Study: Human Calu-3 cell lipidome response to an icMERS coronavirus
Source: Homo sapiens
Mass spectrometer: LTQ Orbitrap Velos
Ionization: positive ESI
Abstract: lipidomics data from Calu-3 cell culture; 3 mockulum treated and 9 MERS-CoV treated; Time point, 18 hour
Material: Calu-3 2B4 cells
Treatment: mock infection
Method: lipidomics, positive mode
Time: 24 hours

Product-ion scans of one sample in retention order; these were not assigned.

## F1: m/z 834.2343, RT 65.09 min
msms <- data.frame(Mz = c(355.069, 221.084, 357.067, 281.051, 356.070, 149.045, 299.061, 341.017, 283.048, 225.042),
  h = c(999, 697, 658, 590, 526, 441, 312, 305, 222, 203))

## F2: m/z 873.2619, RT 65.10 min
msms <- data.frame(Mz = c(687.826, 184.059, 814.833, 599.646, 855.003, 813.798, 855.932, 813.151, 688.863, 185.111),
  h = c(999, 899, 759, 716, 561, 552, 503, 352, 303, 264))

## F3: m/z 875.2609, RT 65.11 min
msms <- data.frame(Mz = c(815.699, 689.752, 816.709, 831.739, 601.662, 690.927, 733.756, 751.690, 601.049, 817.780),
  h = c(999, 294, 214, 145, 135, 97, 87, 81, 63, 48))

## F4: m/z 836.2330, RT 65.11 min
msms <- data.frame(Mz = c(357.067, 221.084, 355.069, 356.070, 283.048, 149.045, 358.068, 281.051, 223.080, 343.015),
  h = c(999, 562, 554, 448, 404, 400, 392, 373, 303, 283))

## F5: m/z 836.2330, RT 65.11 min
msms <- data.frame(Mz = c(357.095, 355.097, 356.115, 358.057, 359.070, 283.039, 281.051, 505.155, 507.116, 431.103),
  h = c(999, 484, 462, 369, 280, 199, 154, 134, 117, 114))

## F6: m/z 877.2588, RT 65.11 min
msms <- data.frame(Mz = c(184.073, 146.982, 788.894, 124.999, 97.101, 157.199, 477.523, 190.784, 103.848, 123.973),
  h = c(999, 251, 95, 91, 43, 33, 31, 30, 27, 26))

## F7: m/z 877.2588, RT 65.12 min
msms <- data.frame(Mz = c(817.701, 818.669, 735.780, 184.039, 817.063, 834.700, 691.731, 753.691, 736.762, 693.755),
  h = c(999, 520, 82, 74, 51, 47, 40, 40, 39, 32))

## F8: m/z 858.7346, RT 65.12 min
msms <- data.frame(Mz = c(184.073, 678.674, 858.741, 312.326, 185.077, 660.660, 294.314, 384.382, 815.594, 124.999),
  h = c(999, 534, 321, 89, 66, 55, 52, 40, 29, 26))

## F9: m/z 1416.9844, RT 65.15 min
msms <- data.frame(Mz = c(1276.159, 1188.127, 1292.227, 1382.288, 1364.234, 1262.213, 1366.299, 1275.333, 1350.109, 843.655),
  h = c(999, 713, 402, 358, 302, 292, 220, 218, 215, 212))

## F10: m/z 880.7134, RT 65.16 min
msms <- data.frame(Mz = c(880.721, 184.073, 185.077, 125.000, 186.078),
  h = c(999, 402, 31, 13, 8))

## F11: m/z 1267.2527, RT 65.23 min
msms <- data.frame(Mz = c(1218.153, 1233.989, 1130.104, 1162.190, 1161.187, 1180.941, 1056.258, 1042.146, 1129.162, 1144.177),
  h = c(999, 642, 248, 239, 132, 99, 93, 89, 80, 76))

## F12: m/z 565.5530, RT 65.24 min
msms <- data.frame(Mz = c(309.234, 291.269, 297.241, 253.181, 183.095, 169.074, 239.155, 197.088, 155.046, 141.026),
  h = c(999, 502, 491, 417, 303, 283, 228, 216, 216, 194))
